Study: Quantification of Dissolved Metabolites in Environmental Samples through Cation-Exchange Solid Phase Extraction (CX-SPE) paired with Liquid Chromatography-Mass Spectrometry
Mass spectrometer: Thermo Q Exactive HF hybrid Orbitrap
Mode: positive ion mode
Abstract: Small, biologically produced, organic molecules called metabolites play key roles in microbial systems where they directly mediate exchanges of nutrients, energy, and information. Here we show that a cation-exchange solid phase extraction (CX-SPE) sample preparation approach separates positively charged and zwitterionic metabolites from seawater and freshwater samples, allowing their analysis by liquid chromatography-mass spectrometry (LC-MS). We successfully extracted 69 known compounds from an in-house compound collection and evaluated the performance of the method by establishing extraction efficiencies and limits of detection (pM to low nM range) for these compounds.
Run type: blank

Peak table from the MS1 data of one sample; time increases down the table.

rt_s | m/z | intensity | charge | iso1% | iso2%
544 | 182.081 | 4.6e4 | - | - | -
544 | 281.150 | 1.9e4 | - | - | -
544 | 316.189 | 1.8e4 | - | - | -
544 | 379.673 | 1.8e4 | - | - | -
544 | 105.034 | 1.8e4 | - | - | -
545 | 105.045 | 9.4e4 | - | - | -
545 | 532.721 | 2.7e4 | - | - | -
545 | 224.100 | 2.5e4 | - | - | -
545 | 245.096 | 2.3e4 | - | - | -
545 | 186.222 | 2.2e4 | - | - | -
545 | 218.936 | 2.0e4 | - | - | -
545 | 256.264 | 1.7e4 | - | - | -
546 | 179.035 | 9.0e4 | - | - | -
546 | 124.040 | 4.5e4 | - | - | -
546 | 150.113 | 2.0e4 | - | - | -
546 | 120.081 | 1.9e4 | - | - | -
546 | 411.261 | 1.7e4 | - | - | -
546 | 84.081 | 1.7e4 | - | - | -
547 | 422.184 | 7.3e4 | - | - | -
547 | 136.022 | 5.9e4 | - | - | -
547 | 532.440 | 3.5e4 | - | - | -
547 | 112.062 | 2.2e4 | - | - | -
547 | 98.097 | 1.7e4 | - | - | -
547 | 159.031 | 1.7e4 | - | - | -
547 | 111.081 | 1.6e4 | - | - | -
547 | 96.058 | 1.5e4 | - | - | -
547 | 83.086 | 1.5e4 | - | - | -
548 | 467.147 | 5.9e4 | - | - | -
548 | 144.928 | 3.3e4 | - | - | -
548 | 232.137 | 2.0e4 | - | - | -
548 | 76.076 | 1.5e4 | - | - | -
548 | 160.108 | 2.3e4 | - | - | -
548 | 110.080 | 1.7e4 | - | - | -
549 | 179.012 | 4.4e4 | - | - | -
549 | 474.646 | 3.3e4 | - | - | -
549 | 176.140 | 2.2e4 | - | - | -
549 | 122.060 | 2.1e4 | - | - | -
549 | 229.166 | 2.0e4 | - | - | -
549 | 158.118 | 1.9e4 | - | - | -
549 | 164.107 | 1.7e4 | - | - | -
550 | 475.143 | 4.5e4 | - | - | -
550 | 714.212 | 2.7e4 | - | - | -
550 | 397.399 | 2.1e4 | - | - | -
550 | 183.040 | 2.1e4 | - | - | -
550 | 181.097 | 1.8e4 | - | - | -
550 | 421.174 | 1.6e4 | - | - | -
551 | 466.991 | 3.0e4 | - | - | -
551 | 257.165 | 2.6e4 | - | - | -
551 | 142.123 | 2.4e4 | - | - | -
551 | 313.996 | 1.9e4 | - | - | -
551 | 407.050 | 1.8e4 | - | - | -
551 | 67.030 | 1.7e4 | - | - | -
551 | 127.062 | 1.4e4 | - | - | -
552 | 136.022 | 6.0e4 | - | - | -
552 | 464.993 | 4.0e4 | - | - | -
552 | 399.347 | 2.8e4 | - | - | -
552 | 638.646 | 1.6e4 | - | - | -
553 | 245.113 | 2.1e4 | - | - | -
553 | 722.510 | 2.1e4 | - | - | -
553 | 393.291 | 2.1e4 | - | - | -
553 | 289.176 | 2.1e4 | - | - | -
554 | 580.688 | 2.2e4 | - | - | -
554 | 198.149 | 1.9e4 | - | - | -
554 | 84.081 | 1.7e4 | - | - | -
555 | 533.102 | 4.7e4 | - | - | -
555 | 680.995 | 1.7e4 | - | - | -
556 | 678.997 | 3.0e4 | - | - | -
556 | 275.278 | 2.2e4 | - | - | -
557 | 532.104 | 4.4e4 | - | - | -
557 | 336.326 | 2.6e4 | - | - | -
557 | 180.041 | 2.0e4 | - | - | -
557 | 158.097 | 1.4e4 | - | - | -
558 | 561.083 | 9.0e4 | 1 | 52 | -
558 | 113.108 | 7.0e4 | - | - | -
558 | 368.601 | 6.8e4 | - | - | -
558 | 504.124 | 6.6e4 | - | - | -
558 | 427.558 | 5.3e4 | - | - | -
558 | 621.038 | 4.7e4 | - | - | -
558 | 175.098 | 3.2e4 | - | - | -
558 | 428.276 | 3.2e4 | - | - | -
558 | 98.985 | 2.7e4 | - | - | -
558 | 353.207 | 2.6e4 | - | - | -
558 | 401.248 | 2.6e4 | - | - | -
558 | 102.056 | 2.5e4 | - | - | -
558 | 298.177 | 2.3e4 | - | - | -
558 | 229.199 | 2.2e4 | - | - | -
558 | 620.041 | 2.2e4 | - | - | -
558 | 195.113 | 2.1e4 | - | - | -
558 | 336.148 | 2.1e4 | - | - | -
558 | 623.035 | 2.0e4 | - | - | -
558 | 175.108 | 1.9e4 | - | - | -
558 | 153.074 | 1.9e4 | - | - | -
558 | 115.123 | 1.8e4 | - | - | -
558 | 148.112 | 1.6e4 | - | - | -
558 | 220.134 | 1.6e4 | - | - | -
558 | 128.071 | 1.6e4 | - | - | -
558 | 318.301 | 1.5e4 | - | - | -
558 | 608.668 | 1.5e4 | - | - | -
559 | 591.061 | 2.8e4 | 1 | 50 | -
559 | 91.042 | 1.9e4 | - | - | -
559 | 484.518 | 1.4e4 | - | - | -
560 | 82.946 | 1.1e5 | - | - | -
560 | 212.901 | 3.7e4 | - | - | -
560 | 369.599 | 3.1e4 | - | - | -
560 | 138.907 | 2.6e4 | - | - | -
560 | 166.054 | 2.5e4 | - | - | -
560 | 89.035 | 1.7e4 | - | - | -
561 | 426.560 | 5.5e4 | - | - | -
561 | 398.579 | 4.7e4 | - | - | -
561 | 619.042 | 4.7e4 | - | - | -
561 | 467.909 | 4.3e4 | - | - | -
561 | 308.010 | 3.4e4 | - | - | -
561 | 135.044 | 3.0e4 | - | - | -
561 | 485.517 | 2.8e4 | - | - | -
561 | 411.947 | 2.5e4 | - | - | -
561 | 527.865 | 2.1e4 | - | - | -
561 | 244.134 | 2.1e4 | - | - | -
561 | 170.118 | 1.9e4 | - | - | -
561 | 140.904 | 1.8e4 | - | - | -
561 | 108.081 | 1.6e4 | - | - | -
561 | 147.055 | 1.6e4 | - | - | -
562 | 257.153 | 1.1e5 | - | - | -
562 | 351.992 | 1.1e5 | - | - | -
562 | 409.950 | 8.5e4 | - | - | -
562 | 397.580 | 7.0e4 | - | - | -
562 | 136.022 | 6.5e4 | - | - | -
562 | 384.222 | 3.2e4 | - | - | -
562 | 133.061 | 2.8e4 | - | - | -
562 | 96.922 | 2.8e4 | - | - | -
562 | 504.624 | 2.3e4 | - | - | -
562 | 514.496 | 2.3e4 | - | - | -
562 | 353.988 | 2.2e4 | - | - | -
562 | 323.175 | 2.2e4 | - | - | -
562 | 492.238 | 2.1e4 | - | - | -
562 | 534.101 | 2.1e4 | - | - | -
562 | 285.183 | 2.0e4 | - | - | -
562 | 97.065 | 2.0e4 | - | - | -
562 | 134.081 | 1.9e4 | - | - | -
562 | 219.047 | 1.6e4 | - | - | -
562 | 211.867 | 1.6e4 | - | - | -
562 | 261.161 | 1.5e4 | - | - | -
563 | 315.159 | 4.4e4 | - | - | -
563 | 152.071 | 2.7e4 | - | - | -
563 | 154.087 | 2.2e4 | - | - | -
563 | 161.092 | 2.0e4 | - | - | -
563 | 123.081 | 1.9e4 | - | - | -
563 | 227.175 | 1.8e4 | - | - | -
563 | 166.087 | 1.6e4 | - | - | -
563 | 167.107 | 1.5e4 | - | - | -
563 | 456.537 | 3.1e4 | - | - | -
563 | 486.515 | 2.7e4 | - | - | -
563 | 525.868 | 2.5e4 | - | - | -
563 | 104.107 | 2.1e4 | - | - | -
563 | 118.111 | 1.9e4 | - | - | -
563 | 233.112 | 1.7e4 | - | - | -
563 | 61.042 | 1.5e4 | - | - | -
564 | 407.953 | 6.7e4 | - | - | -
564 | 106.053 | 5.8e4 | - | - | -
564 | 455.539 | 3.0e4 | - | - | -
564 | 457.537 | 2.3e4 | - | - | -
564 | 416.216 | 2.0e4 | - | - | -
564 | 407.051 | 1.8e4 | - | - | -
564 | 178.987 | 1.8e4 | - | - | -
564 | 108.056 | 1.7e4 | - | - | -
564 | 141.030 | 1.7e4 | - | - | -
564 | 68.050 | 1.6e4 | - | - | -
564 | 185.129 | 1.6e4 | - | - | -
565 | 465.912 | 2.7e4 | - | - | -
565 | 469.906 | 2.3e4 | - | - | -
565 | 428.556 | 2.2e4 | - | - | -
565 | 365.969 | 1.7e4 | - | - | -
565 | 241.082 | 1.6e4 | - | - | -
565 | 281.150 | 1.5e4 | - | - | -
566 | 198.149 | 1.9e4 | - | - | -
566 | 135.102 | 1.7e4 | - | - | -
567 | 505.121 | 7.2e4 | - | - | -
567 | 563.080 | 6.3e4 | - | - | -
567 | 202.108 | 5.6e4 | - | - | -
567 | 532.721 | 3.7e4 | - | - | -
567 | 226.108 | 2.3e4 | - | - | -
567 | 109.102 | 1.9e4 | - | - | -
567 | 170.129 | 1.5e4 | - | - | -
567 | 406.057 | 1.5e4 | - | - | -
567 | 120.081 | 1.5e4 | - | - | -
568 | 140.057 | 2.7e4 | - | - | -
568 | 245.186 | 2.4e4 | - | - | -
568 | 313.996 | 1.5e4 | - | - | -
568 | 168.066 | 1.5e4 | - | - | -
569 | 229.199 | 1.7e4 | - | - | -
569 | 251.223 | 1.7e4 | - | - | -
569 | 136.076 | 1.6e4 | - | - | -
570 | 96.058 | 1.9e4 | - | - | -
570 | 130.061 | 1.5e4 | - | - | -
571 | 353.936 | 5.1e4 | - | - | -
571 | 406.204 | 4.0e4 | - | - | -
571 | 352.047 | 3.7e4 | - | - | -
571 | 133.064 | 3.1e4 | - | - | -
571 | 131.163 | 2.8e4 | - | - | -
571 | 580.688 | 2.5e4 | - | - | -
571 | 496.221 | 2.1e4 | - | - | -
